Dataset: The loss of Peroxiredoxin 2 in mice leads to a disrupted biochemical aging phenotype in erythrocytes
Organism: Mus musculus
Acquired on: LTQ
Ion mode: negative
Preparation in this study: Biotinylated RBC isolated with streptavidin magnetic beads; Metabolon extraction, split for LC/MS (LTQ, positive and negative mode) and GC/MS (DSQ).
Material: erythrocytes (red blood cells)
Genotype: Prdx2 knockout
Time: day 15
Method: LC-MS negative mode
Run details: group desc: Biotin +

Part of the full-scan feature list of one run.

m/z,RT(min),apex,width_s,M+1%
638.4,0.68,2.2e4,2,-
738.5,0.68,2.1e4,4,-
791.9,0.68,2.1e4,4,-
420.4,0.68,2.0e4,2,-
320.7,0.68,2.0e4,2,-
631.5,0.68,2.0e4,3,-
542.6,0.68,2.0e4,3,-
406.7,0.68,2.0e4,3,-
663.9,0.68,2.0e4,3,-
498.5,0.68,2.0e4,1,-
362.8,0.68,1.9e4,2,-
647.2,0.68,1.9e4,3,-
579.8,0.68,1.9e4,3,-
494.6,0.68,1.9e4,3,-
522.4,0.68,1.9e4,4,-
599.7,0.68,1.8e4,3,-
433.8,0.68,1.8e4,2,-
543.5,0.68,1.7e4,5,-
424.6,0.68,1.7e4,2,-
390.8,0.68,1.7e4,4,-
574.6,0.68,1.7e4,4,-
356.6,0.68,1.7e4,2,-
645.3,0.68,1.6e4,3,-
626.2,0.68,1.6e4,5,-
447.4,0.68,1.6e4,3,-
288.9,0.68,1.6e4,5,-
145.0,0.69,4.6e5,5,4
161.0,0.69,3.4e5,5,5
244.8,0.69,2.0e5,5,8
344.6,0.69,1.2e5,2,10
260.8,0.69,9.1e4,5,-
212.8,0.69,7.2e4,2,-
550.0,0.69,5.0e4,3,-
382.6,0.69,4.9e4,2,-
426.0,0.69,4.9e4,1,42
588.4,0.69,3.6e4,3,35
632.4,0.69,3.4e4,3,-
360.6,0.69,3.3e4,5,-
591.6,0.69,3.3e4,5,-
507.5,0.69,3.3e4,2,-
658.1,0.69,3.2e4,3,-
516.7,0.69,3.0e4,5,-
452.8,0.69,2.9e4,3,-
676.4,0.69,2.8e4,4,-
471.8,0.69,2.8e4,5,-
581.5,0.69,2.7e4,3,-
490.7,0.69,2.6e4,4,-
532.6,0.69,2.6e4,5,-
528.0,0.69,2.6e4,2,-
628.1,0.69,2.6e4,2,-
679.2,0.69,2.6e4,3,-
681.9,0.69,2.6e4,4,-
475.1,0.69,2.5e4,4,-
626.7,0.69,2.4e4,3,-
451.8,0.69,2.4e4,3,-
707.6,0.69,2.4e4,3,-
582.4,0.69,2.4e4,3,-
721.0,0.69,2.4e4,5,65
427.9,0.69,2.3e4,2,-
520.6,0.69,2.2e4,2,-
599.2,0.69,2.2e4,3,-
661.2,0.69,2.2e4,2,-
350.0,0.69,2.2e4,2,-
620.3,0.69,2.1e4,3,-
570.6,0.69,2.1e4,2,-
105.2,0.69,2.1e4,134,-
672.1,0.69,2.1e4,2,-
732.1,0.69,2.1e4,3,-
641.3,0.69,2.0e4,4,-
717.0,0.69,1.9e4,4,-
674.0,0.69,1.8e4,5,63
625.6,0.69,1.8e4,3,-
428.7,0.69,1.8e4,6,-
645.6,0.69,1.8e4,3,-
454.9,0.69,1.8e4,5,-
445.7,0.69,1.7e4,3,-
667.0,0.69,1.7e4,3,-
668.3,0.69,1.7e4,2,-
413.9,0.69,1.7e4,4,-
480.8,0.69,1.7e4,3,-
493.7,0.69,1.7e4,5,-
189.1,0.69,1.6e4,4,-
687.1,0.69,1.6e4,3,-
870.3,0.69,1.6e4,3,-
529.1,0.69,1.6e4,2,-
563.0,0.70,3.1e4,3,-
106.4,0.70,2.9e4,3,-
343.9,0.70,2.8e4,2,-
368.8,0.70,2.8e4,5,-
700.5,0.70,2.7e4,5,-
222.2,0.70,2.7e4,4,-
717.7,0.70,2.6e4,3,72
602.2,0.70,2.5e4,4,-
753.3,0.70,2.4e4,4,-
244.2,0.70,2.4e4,5,-
569.5,0.70,2.4e4,5,-
571.8,0.70,2.2e4,2,-
648.2,0.70,2.2e4,4,-
603.4,0.70,2.0e4,3,-
650.1,0.70,2.0e4,3,-
608.5,0.70,2.0e4,2,-
777.7,0.70,1.9e4,3,63
724.5,0.70,1.8e4,3,-
809.5,0.70,1.8e4,5,-
696.6,0.70,1.7e4,4,-
429.7,0.70,1.7e4,4,-
444.1,0.70,1.7e4,4,-
840.8,0.70,1.7e4,3,-
554.8,0.70,1.7e4,5,-
468.6,0.70,1.6e4,6,-
664.7,0.70,1.6e4,5,-
467.5,0.70,1.6e4,5,-
469.7,0.70,6.5e4,3,-
594.7,0.70,3.2e4,3,-
229.9,0.70,3.2e4,3,-
556.9,0.70,2.9e4,2,-
391.8,0.70,2.9e4,3,-
619.5,0.70,2.6e4,3,-
552.7,0.70,2.6e4,3,-
600.4,0.70,2.5e4,4,-
678.3,0.70,2.4e4,4,-
658.9,0.70,2.4e4,4,55
691.0,0.70,2.4e4,3,66
719.9,0.70,2.4e4,3,-
313.8,0.70,2.3e4,3,-
593.5,0.70,2.3e4,5,-
621.5,0.70,2.2e4,3,51
862.5,0.70,2.2e4,3,-
710.3,0.70,2.0e4,4,55
468.3,0.70,1.9e4,5,-
183.1,0.70,1.9e4,3,-
331.8,0.70,1.8e4,2,-
737.3,0.70,1.8e4,2,-
732.9,0.70,1.8e4,5,53
923.2,0.70,1.7e4,2,-
773.5,0.70,1.7e4,4,-
764.5,0.70,1.7e4,3,-
666.5,0.70,1.6e4,5,-
186.1,0.71,1.1e6,3,9
232.1,0.71,3.0e5,3,10
185.2,0.71,2.5e5,3,-
270.0,0.71,1.6e5,3,11
285.9,0.71,1.3e5,3,15
373.1,0.71,1.1e5,3,18
269.2,0.71,8.0e4,3,-
411.0,0.71,7.1e4,3,-
231.2,0.71,6.6e4,2,-
369.8,0.71,5.3e4,3,29
268.0,0.71,4.8e4,3,-
453.8,0.71,4.3e4,4,-
395.1,0.71,4.0e4,3,-
291.9,0.71,3.9e4,3,-
252.0,0.71,3.8e4,3,-
285.1,0.71,3.6e4,3,-
124.1,0.71,3.4e4,3,-
578.8,0.71,3.2e4,3,-
432.9,0.71,3.1e4,5,-
184.2,0.71,3.1e4,3,-
677.7,0.71,3.0e4,2,-
407.7,0.71,2.8e4,4,-
694.1,0.71,2.6e4,4,-
456.9,0.71,2.6e4,3,46
276.1,0.71,2.5e4,2,-
678.8,0.71,2.4e4,3,-
254.0,0.71,2.4e4,3,-
568.7,0.71,2.4e4,5,-
596.8,0.71,2.3e4,4,-
475.7,0.71,2.3e4,4,-
687.9,0.71,2.2e4,4,-
680.8,0.71,2.1e4,4,-
580.3,0.71,2.1e4,4,-
559.5,0.71,2.0e4,4,-
620.6,0.71,1.9e4,3,-
737.8,0.71,1.9e4,2,-
695.6,0.71,1.9e4,4,-
535.9,0.71,1.9e4,2,-
750.4,0.71,1.9e4,4,-
714.0,0.71,1.8e4,3,-
739.6,0.71,1.8e4,4,-
781.2,0.71,1.8e4,3,-
710.6,0.71,1.8e4,2,62
587.0,0.71,1.7e4,3,-
567.7,0.71,1.7e4,3,-
492.8,0.71,1.7e4,2,-
770.2,0.71,1.6e4,2,-
771.6,0.71,1.6e4,3,78
151.1,0.72,8.2e4,3,-
307.9,0.72,5.4e4,3,-
453.5,0.72,3.6e4,4,-
494.8,0.72,3.4e4,2,-
410.0,0.72,3.3e4,3,-
353.9,0.72,3.2e4,4,-
491.7,0.72,2.7e4,4,-
616.7,0.72,2.6e4,3,-
385.8,0.72,2.5e4,4,-
510.9,0.72,2.5e4,3,-
553.7,0.72,2.4e4,5,-
323.9,0.72,2.2e4,4,-
591.4,0.72,2.2e4,3,-
575.6,0.72,2.1e4,4,-
727.7,0.72,2.0e4,4,-
537.6,0.72,2.0e4,5,-
224.1,0.72,2.0e4,5,-
597.7,0.72,1.9e4,5,-
701.3,0.72,1.9e4,3,-
754.5,0.72,1.8e4,3,-
671.7,0.72,1.8e4,2,-
352.9,0.72,1.7e4,5,-
515.7,0.72,1.7e4,5,-
167.2,0.72,1.6e4,3,-
769.0,0.72,1.6e4,3,-
662.7,0.72,1.6e4,5,-
149.0,0.73,9.0e4,2,-
150.4,0.73,2.8e4,4,-
689.6,0.73,2.3e4,4,-
555.6,0.73,2.2e4,4,-
577.8,0.73,2.2e4,5,-
133.1,0.73,2.1e4,2,-
840.4,0.73,1.9e4,4,-
595.8,0.73,1.9e4,6,-
665.5,0.73,1.8e4,6,-
661.9,0.73,1.6e4,4,-
610.8,0.73,1.6e4,2,-
715.1,0.73,1.7e4,3,-
586.1,0.73,1.6e4,3,-
360.3,0.74,2.2e4,3,-
344.2,0.75,5.3e4,3,-
99.2,0.75,5.2e4,7,8
306.1,0.76,1.8e5,3,16
328.1,0.76,2.7e4,4,-
355.1,0.77,4.5e4,3,17
173.2,0.77,2.9e4,4,-
130.2,0.77,2.3e4,3,-
346.1,0.78,2.3e5,3,12
113.1,0.83,2.4e4,3,-
288.1,0.89,5.5e4,2,14
127.1,1.00,1.7e4,3,14
107.0,1.00,1.4e5,133,-
196.9,1.11,2.2e4,2,12
151.1,1.12,3.6e5,3,7
168.0,1.28,7.2e4,3,13
661.9,1.31,1.4e6,2,23
218.1,1.39,3.6e4,2,10
178.9,1.40,4.9e4,2,12
133.2,1.41,8.3e5,2,8
194.8,1.41,2.7e4,2,13
224.1,1.43,2.2e4,2,15
122.4,1.46,1.6e4,4,-
138.1,1.52,7.4e4,2,11
122.4,1.58,1.9e4,8,-
435.1,1.79,2.3e4,3,34
193.1,1.84,2.0e4,2,19
240.1,1.88,3.6e4,2,22
172.1,1.90,6.3e5,2,10
218.0,1.90,2.1e4,2,-
171.3,1.91,5.6e4,2,-
208.2,2.14,1.6e6,2,14
417.1,2.14,2.7e5,2,29
253.9,2.14,1.2e5,2,-
416.3,2.14,7.2e4,2,-
625.7,2.14,6.6e4,1,29
253.3,2.15,2.6e4,3,-
207.2,2.16,1.1e5,3,-
359.1,2.20,2.0e4,2,27
122.9,2.65,7.4e4,183,-
171.1,2.77,2.0e4,12,-
178.1,2.77,1.7e4,2,-
213.0,2.86,6.3e4,2,-
274.9,2.86,4.1e4,2,10
198.1,2.90,2.7e6,2,10
200.1,2.90,8.4e5,2,10
398.8,2.90,9.6e4,2,24
243.8,2.90,7.2e4,2,23
259.7,2.90,5.8e4,2,24
261.7,2.90,1.8e4,2,12
419.1,2.90,1.6e4,3,22
396.8,2.91,1.9e5,2,-
398.1,2.91,6.5e4,3,-
226.1,3.08,2.0e4,2,-
242.0,3.13,4.4e5,2,13
244.0,3.13,4.1e5,2,11
486.7,3.13,4.3e4,2,24
484.7,3.13,2.6e4,2,-
488.7,3.13,2.4e4,2,21
143.2,3.66,4.1e4,2,-
106.5,3.70,2.7e4,3,-
106.5,3.88,2.5e4,12,-
150.1,3.94,1.8e4,5,-
242.3,3.96,1.7e4,2,-
203.2,4.04,2.1e4,2,-
158.3,4.05,4.4e6,2,8
157.4,4.05,7.0e5,2,-
204.1,4.05,5.1e4,2,17
314.8,4.05,2.3e4,2,-
156.4,4.05,5.0e4,2,-
106.4,4.05,2.9e4,9,-
143.2,4.10,7.2e4,3,13
604.1,4.10,3.9e4,4,-
512.2,4.37,2.0e4,2,36
229.0,4.37,2.5e4,9,-
211.1,4.55,3.0e4,3,-
157.2,4.60,1.0e5,2,-
293.1,4.65,1.7e5,2,19
243.2,4.68,3.3e5,2,12
305.1,4.73,5.4e4,2,24
424.8,4.80,8.8e4,2,7
362.9,4.80,3.9e4,2,-
311.2,4.81,2.5e4,2,29
313.2,4.85,2.8e4,2,31
106.4,4.91,3.4e4,38,-
250.3,4.92,1.6e4,3,-
190.3,4.92,7.0e6,2,10
188.5,4.92,2.1e5,2,-
236.1,4.92,9.9e4,2,12
381.2,4.92,3.2e4,2,23
235.1,4.92,2.2e4,2,-
251.0,4.92,2.1e4,2,-
380.3,4.92,2.1e4,2,-
189.5,4.93,1.9e6,2,-
257.2,4.93,2.3e4,2,18
187.3,4.93,1.8e4,2,-
171.2,4.95,7.0e4,2,-
297.2,4.96,2.3e5,2,21
645.0,5.00,3.6e4,2,41
339.2,5.01,2.6e4,4,23
474.7,5.02,8.3e4,2,11
412.8,5.02,3.8e4,2,13
257.2,5.04,2.5e4,3,23
211.1,5.06,2.3e4,2,-
407.4,5.06,2.2e4,2,23
447.2,5.06,1.8e4,2,30
279.2,5.07,8.1e4,2,18
271.2,5.07,6.2e4,2,19
292.0,5.08,1.9e4,2,-
339.2,5.08,6.4e4,2,37
299.2,5.08,2.4e4,2,21
311.3,5.08,1.9e4,2,-
377.9,5.11,3.0e4,3,23
341.2,5.11,2.4e4,2,26
330.6,5.11,1.7e4,3,-
277.1,5.12,7.5e5,2,17
338.8,5.12,2.6e5,2,18
338.0,5.12,1.1e5,1,-
194.1,5.12,5.3e4,2,16
249.2,5.14,3.7e5,2,17
310.9,5.14,3.5e5,1,12
149.2,5.14,6.1e4,2,-
310.2,5.14,3.4e4,3,-
106.0,5.14,1.7e4,3,-
263.2,5.14,3.0e4,2,19
301.1,5.14,2.1e4,3,-
742.2,5.15,2.9e4,2,45
325.2,5.16,3.7e4,2,32
362.8,5.16,3.4e4,3,40
317.2,5.17,3.8e5,1,-
367.3,5.17,5.9e4,3,28
378.5,5.17,3.1e4,2,23
266.5,5.17,1.8e4,2,-
290.2,5.19,2.1e4,1,-
355.3,5.19,1.7e4,2,-
463.8,5.20,2.5e4,3,-
222.4,5.21,2.7e4,2,-
404.3,5.21,2.3e4,2,-
398.2,5.21,2.0e4,2,-
320.4,5.21,1.6e4,2,-
199.2,5.21,3.8e5,2,15
381.3,5.21,3.1e5,3,23
632.1,5.23,2.7e4,2,42
235.2,5.23,2.3e4,2,-
646.1,5.24,1.5e5,2,45
289.2,5.24,1.7e4,2,-
456.5,5.25,7.4e5,2,17
474.3,5.25,6.1e4,2,-
395.4,5.25,4.6e4,3,31
413.9,5.25,3.3e4,2,30
480.1,5.25,2.7e4,3,-
412.0,5.25,2.4e4,3,-
454.4,5.25,2.3e4,2,-
488.3,5.25,1.7e4,4,-
478.0,5.26,7.3e4,3,37
453.2,5.26,3.4e4,2,-
397.3,5.26,3.2e4,2,-
417.1,5.26,2.8e4,2,-
444.2,5.26,2.3e4,3,-
455.3,5.26,2.3e4,3,-
443.3,5.26,2.2e4,3,-
464.4,5.26,2.0e4,2,-
326.3,5.26,1.9e4,3,-
297.3,5.26,1.2e5,3,20
358.7,5.26,4.9e4,2,-
265.3,5.26,4.4e4,2,22
357.1,5.26,3.7e4,2,-
371.2,5.26,1.9e4,3,-
432.9,5.26,1.6e4,2,-
296.3,5.27,6.3e4,2,-
225.2,5.27,5.3e4,2,19
250.4,5.27,3.0e4,3,-
307.2,5.27,1.7e4,3,-
412.6,5.28,2.2e4,2,-
238.3,5.28,1.9e4,2,-
